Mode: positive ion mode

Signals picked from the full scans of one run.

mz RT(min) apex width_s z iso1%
830.304 1.86 1.8e1 6 - -
215.981 1.86 1.7e1 5 - -
229.154 1.87 7.4e1 5 - -
219.135 1.87 4.0e1 4 - -
381.087 1.87 2.0e1 4 - -
289.975 1.88 7.5e1 4 - -
166.059 1.88 6.6e1 3 - -
219.138 1.88 4.2e1 6 - -
189.958 1.88 3.5e1 4 - -
667.081 1.88 3.3e1 4 - -
213.981 1.88 3.2e1 2 - -
221.092 1.88 2.2e1 2 - -
148.054 1.88 1.8e1 5 - -
184.086 1.88 1.5e1 5 - -
152.058 1.89 5.9e1 4 - -
119.049 1.89 5.6e1 5 1 16
485.117 1.89 2.0e1 6 - -
102.094 1.89 1.9e1 10 - -
279.106 1.90 1.6e1 4 - -
128.954 1.92 3.1e1 7 - -
189.127 1.92 3.0e1 5 - -
170.045 1.92 2.8e1 5 - -
169.012 1.93 4.4e1 3 - -
113.965 1.93 3.8e1 12 - -
130.967 1.93 2.0e1 8 - -
462.259 1.94 1.9e1 5 - -
133.107 1.95 7.1e1 4 - -
260.164 1.95 5.1e1 6 - -
152.061 1.95 1.9e1 3 - -
914.295 1.97 2.8e1 2 - -
247.128 1.98 5.3e1 3 - -
137.067 1.98 3.9e1 4 - -
241.155 1.99 5.6e1 7 - -
128.957 2.00 2.3e1 6 - -
702.127 2.00 3.6e1 3 - -
260.203 2.02 1.9e1 4 - -
516.238 2.02 1.9e1 3 - -
116.072 2.03 4.1e1 5 - -
385.257 2.03 2.9e1 3 - -
288.203 2.04 2.2e1 5 - -
